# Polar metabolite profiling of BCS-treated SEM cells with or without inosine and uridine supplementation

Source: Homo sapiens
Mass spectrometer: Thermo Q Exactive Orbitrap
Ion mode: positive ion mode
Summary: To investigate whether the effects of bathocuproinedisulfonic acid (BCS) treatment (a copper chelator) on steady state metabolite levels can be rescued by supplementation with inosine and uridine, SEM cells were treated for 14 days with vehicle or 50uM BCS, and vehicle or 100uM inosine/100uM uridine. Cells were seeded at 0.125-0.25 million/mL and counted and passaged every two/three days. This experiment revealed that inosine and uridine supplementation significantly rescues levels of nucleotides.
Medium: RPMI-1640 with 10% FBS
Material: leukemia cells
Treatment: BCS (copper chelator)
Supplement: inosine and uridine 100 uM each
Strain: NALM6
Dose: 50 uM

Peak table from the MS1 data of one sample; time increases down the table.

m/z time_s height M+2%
507.098 657 1.3e5 -
427.100 658 2.2e5 -
174.998 658 1.1e5 -
823.428 658 9.7e4 -
529.080 658 8.4e4 -
706.082 659 3.6e5 -
618.323 659 2.6e5 -
211.019 659 7.1e4 -
320.108 659 7.0e4 -
164.091 659 6.5e4 -
154.086 659 6.3e4 -
200.040 659 6.0e4 -
368.315 659 5.2e4 -
307.077 660 6.3e5 -
229.045 660 1.7e5 -
164.085 660 1.7e5 -
823.595 660 1.1e5 -
502.244 660 6.6e4 -
172.116 660 5.6e4 -
617.947 661 6.0e5 -
190.035 661 5.7e5 -
618.198 661 3.9e5 -
110.071 661 3.8e5 -
388.048 661 1.4e5 -
348.056 661 1.3e5 -
255.009 661 6.7e4 -
157.170 661 6.2e4 -
252.987 661 5.9e4 -
212.106 661 5.7e4 -
305.268 661 5.4e4 -
236.124 661 5.3e4 -
123.040 662 6.4e5 16
195.025 662 4.4e5 -
705.795 662 1.2e5 -
310.086 662 1.1e5 -
82.014 662 1.0e5 -
345.042 662 9.7e4 -
301.991 662 9.1e4 -
495.096 662 7.8e4 -
165.051 662 7.1e4 -
243.050 662 7.0e4 -
115.964 662 6.9e4 -
230.971 662 6.8e4 -
269.038 662 6.6e4 -
225.072 664 5.0e5 -
208.045 664 4.6e5 -
118.079 664 4.3e5 -
156.991 664 2.2e5 -
228.975 664 1.7e5 -
340.087 664 1.3e5 -
236.051 664 1.2e5 -
286.055 664 1.1e5 -
270.001 664 1.1e5 -
147.029 664 9.8e4 -
166.065 664 6.7e4 -
197.023 664 6.6e4 -
199.015 664 5.9e4 -
156.070 664 5.7e4 -
135.102 664 5.2e4 -
256.227 664 5.0e4 -
277.103 665 6.5e5 -
157.080 665 5.1e5 -
590.089 665 3.0e5 -
613.158 665 1.9e5 -
158.986 665 7.7e4 -
144.029 665 7.3e4 -
246.001 665 6.9e4 -
153.091 665 6.6e4 -
175.144 666 4.4e5 -
619.165 666 2.3e5 -
259.092 666 2.2e5 -
367.070 666 1.8e5 -
157.074 666 8.5e4 -
200.128 666 6.3e4 -
310.310 666 5.9e4 -
154.086 666 5.1e4 -
618.072 667 4.8e5 -
618.448 667 1.6e5 -
454.096 667 1.1e5 -
157.989 667 9.8e4 -
142.086 667 6.7e4 -
269.211 667 6.1e4 -
388.253 667 5.3e4 -
270.058 668 9.6e5 -
286.032 668 2.0e5 -
212.055 668 1.7e5 -
231.061 668 1.6e5 -
823.929 668 9.0e4 -
409.097 668 8.6e4 -
467.996 668 7.8e4 -
137.065 668 7.4e4 -
103.058 668 7.0e4 -
156.102 668 6.7e4 -
152.071 668 6.7e4 -
447.346 668 5.6e4 -
384.295 668 5.5e4 -
251.047 668 5.0e4 -
278.087 670 1.0e6 -
230.066 670 7.9e5 -
138.055 670 2.8e5 -
